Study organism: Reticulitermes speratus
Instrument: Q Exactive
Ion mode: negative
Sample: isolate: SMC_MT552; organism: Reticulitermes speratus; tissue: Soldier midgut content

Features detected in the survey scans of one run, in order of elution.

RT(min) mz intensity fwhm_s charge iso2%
55.01 484.7892 2.9e4 16 - -
55.01 515.7719 2.5e4 20 - -
55.01 521.7727 1.9e4 27 - -
55.01 509.7960 1.7e4 50 - -
55.01 486.7867 1.7e4 110 - -
55.01 504.7792 1.5e4 31 - -
55.04 277.1443 3.4e4 19 - -
55.04 434.8920 2.2e4 59 - -
55.08 325.9933 2.3e4 25 - -
55.08 431.9958 1.9e4 25 - -
55.08 350.9292 1.6e4 20 - -
55.08 497.8839 1.6e4 16 - -
55.11 380.9573 1.7e4 60 - -
55.11 411.9524 1.6e4 63 - -
55.11 253.1443 1.3e4 15 - -
55.15 584.7448 2.3e4 11 - -
55.15 325.9598 1.4e4 25 - -
55.15 637.7029 1.4e4 14 - -
55.19 541.7849 1.9e4 15 - -
55.22 372.0076 1.8e4 41 - -
55.22 378.7778 1.4e4 17 - -
55.22 300.0040 1.3e4 51 - -
55.25 231.1232 1.3e4 14 - -
55.29 537.7474 1.8e4 85 - -
55.29 377.8440 1.7e4 14 - -
55.29 341.9125 1.5e4 18 - -
55.32 340.8590 2.6e4 27 - -
55.32 427.8790 2.4e4 66 - -
55.32 441.9735 1.7e4 29 - -
55.35 503.7806 1.8e4 49 - -
55.35 244.9853 1.6e4 29 - -
55.38 248.9216 2.3e4 135 - -
55.38 326.8296 2.2e4 12 - -
55.38 521.7728 2.1e4 17 - -
55.38 545.9918 2.1e4 62 - -
55.38 404.8464 1.7e4 15 - -
55.38 471.8356 1.6e4 57 - -
55.42 375.8426 3.3e4 23 - -
55.42 324.8456 3.3e4 132 - -
55.42 340.8539 2.8e4 25 - -
55.42 482.7889 2.7e4 23 - -
55.42 324.9642 2.3e4 54 - -
55.42 433.0775 2.3e4 146 - -
55.42 539.7468 2.2e4 42 - -
55.42 616.7115 1.7e4 11 - -
55.42 512.7921 1.6e4 36 - -
55.42 340.2028 1.5e4 38 - -
55.42 339.8377 1.5e4 13 - -
55.42 510.1857 1.4e4 23 - -
55.45 482.8381 2.4e4 34 - -
55.45 677.6981 1.9e4 21 - -
55.45 452.7889 1.8e4 58 - -
55.45 401.9247 1.7e4 25 - -
55.45 476.0826 1.5e4 19 - -
55.45 518.1292 1.3e4 23 - -
55.49 305.9362 3.2e4 92 - -
55.49 498.1785 2.7e4 13 - -
55.49 350.9101 2.6e4 23 - -
55.49 642.2830 2.6e4 49 - -
55.49 490.2851 2.0e4 23 - -
55.49 307.0057 2.0e4 80 - -
55.49 464.0287 1.6e4 20 - -
55.49 553.8874 1.4e4 30 - -
55.53 728.6957 2.2e4 55 - -
55.53 621.7292 2.1e4 84 - -
55.53 453.0036 1.4e4 76 - -
55.57 500.1756 2.3e4 49 - -
55.57 411.9163 1.9e4 28 - -
55.57 260.9162 1.5e4 11 - -
55.57 495.0502 1.4e4 25 - -
55.57 520.7758 1.3e4 15 - -
55.61 484.8338 2.4e4 46 - -
55.61 466.9761 1.8e4 22 - -
55.61 375.0277 1.7e4 59 - -
55.61 226.9227 1.6e4 15 - -
55.61 353.9387 1.5e4 17 - -
55.64 434.0355 2.2e4 15 - -
55.64 434.8919 1.9e4 28 - -
55.64 340.8588 1.8e4 13 - -
55.64 243.9527 1.6e4 64 - -
55.71 381.9998 1.8e4 81 - -
55.75 496.0461 2.8e4 28 - -
55.75 535.2262 1.8e4 9 - -
55.78 659.7139 2.3e4 36 - -
55.78 365.8837 2.2e4 28 - -
55.78 281.0028 1.6e4 17 - -
55.81 342.8542 3.6e4 47 - -
55.81 377.8440 1.4e4 26 - -
55.85 457.7838 2.7e4 62 - -
55.85 657.7159 2.2e4 20 - -
55.85 521.7719 2.0e4 17 - -
55.85 495.7907 1.7e4 31 - -
55.85 350.9289 1.3e4 28 - -
55.89 271.0071 2.3e4 70 - -
55.89 333.9390 2.1e4 26 - -
55.89 262.8582 1.7e4 44 - -
55.89 346.8636 1.6e4 26 - -
55.93 662.7115 2.0e4 69 - -
55.96 441.7853 2.1e4 33 - -
56.00 544.8060 2.4e4 116 - -
56.00 296.9976 2.3e4 107 - -
56.00 307.0057 1.9e4 26 - -
56.00 304.8692 1.6e4 35 - -
56.00 380.9570 1.6e4 26 - -
56.00 466.7930 1.5e4 26 - -
56.00 344.9451 1.4e4 18 - -
56.04 486.7702 3.2e4 48 - -
56.04 554.8402 1.9e4 9 - -
56.04 411.9169 1.5e4 13 - -
56.04 373.8513 1.5e4 17 - -
56.04 431.9962 1.4e4 9 - -
56.04 249.1494 1.3e4 15 - -
56.07 376.0222 2.9e4 85 - -
56.07 438.9282 2.7e4 108 - -
56.07 471.7836 1.7e4 28 - -
56.07 488.7547 1.7e4 39 - -
56.07 326.8462 1.6e4 73 - -
56.07 340.2029 1.3e4 17 - -
56.11 340.8588 2.9e4 22 - -
56.11 554.7415 1.3e4 22 - -
56.14 261.8508 1.7e4 70 - -
56.18 518.1297 2.0e4 30 - -
56.18 399.9268 2.0e4 49 - -
56.18 244.9851 1.8e4 41 - -
56.18 356.0593 1.3e4 43 - -
56.21 434.8923 1.7e4 15 - -
56.25 506.0772 1.7e4 66 - -
56.25 568.7703 1.4e4 26 - -
56.29 304.8692 1.7e4 32 - -
56.32 395.9267 2.4e4 72 - -
56.32 311.9732 1.7e4 26 - -
56.36 290.8536 2.2e4 99 - -
56.36 484.8342 1.5e4 21 - -
56.40 728.6948 2.0e4 19 - -
56.40 662.7116 1.9e4 69 - -
56.40 466.8634 1.6e4 15 - -
56.40 434.8185 1.5e4 19 - -
56.43 507.7967 2.3e4 51 - -
56.43 535.2262 2.3e4 8 - -
56.43 517.7734 2.1e4 56 - -
56.43 358.8507 1.5e4 13 - -
56.46 424.9295 2.3e4 25 - -
56.46 460.0360 2.0e4 56 - -
56.46 659.7145 1.5e4 25 - -
56.49 646.7132 2.7e4 39 - -
56.49 671.8114 2.0e4 26 - -
56.49 381.9995 1.9e4 30 - -
56.49 391.9837 1.4e4 10 - -
56.53 480.9891 2.7e4 182 - -
56.53 541.7856 2.5e4 32 - -
56.53 344.9448 1.3e4 17 - -
56.57 337.8614 3.3e4 17 - -
56.57 469.9262 3.2e4 110 - -
56.57 340.8540 3.1e4 43 - -
56.57 350.9104 3.0e4 49 - -
56.57 334.8632 3.0e4 21 - -
56.57 482.7883 2.9e4 12 - -
56.57 537.7479 2.5e4 28 - -
56.57 321.9073 2.4e4 45 - -
56.57 326.8298 2.2e4 9 - -
56.57 544.7831 2.0e4 28 - -
56.57 452.7893 1.9e4 11 - -
56.57 486.7871 1.7e4 24 - -
56.57 300.0043 1.4e4 20 - -
56.60 397.9081 2.3e4 60 - -
56.60 535.7719 1.9e4 17 - -
56.60 309.9417 1.9e4 41 - -
56.60 653.3144 1.6e4 32 - -
56.60 243.9526 1.3e4 11 - -
56.64 471.7838 1.7e4 15 - -
56.64 245.1026 1.4e4 28 - -
56.68 229.9367 3.0e4 11 - -
56.68 382.0586 2.7e4 137 - -
56.71 293.1761 3.3e4 32 - -
56.71 399.9267 1.9e4 9 - -
56.71 242.9430 1.7e4 35 - -
56.71 334.9554 1.4e4 22 - -
56.74 509.2095 3.3e4 51 - -
56.74 543.7123 1.6e4 48 - -
56.78 312.1718 2.5e4 212 - -
56.78 326.1872 2.4e4 106 - -
56.78 511.8392 1.8e4 32 - -
56.78 339.9158 1.6e4 17 - -
56.82 545.9925 1.7e4 15 - -
56.82 401.9247 1.6e4 24 - -
56.86 512.7924 2.9e4 35 - -
56.86 521.7729 1.9e4 16 - -
56.86 348.8690 1.6e4 49 - -
56.86 283.9465 1.6e4 69 - -
56.90 311.9727 2.1e4 22 - -
56.90 226.9624 1.7e4 30 - -
56.93 476.0833 2.0e4 13 - -
56.97 539.7862 2.3e4 22 - -
57.00 244.9850 1.8e4 37 - -
57.00 281.0032 1.4e4 17 - -
57.04 464.0275 2.2e4 35 - -
57.04 610.2653 2.1e4 35 - -
57.04 434.8922 1.9e4 39 - -
57.04 544.7836 1.8e4 13 - -
57.04 351.8669 1.8e4 41 - -
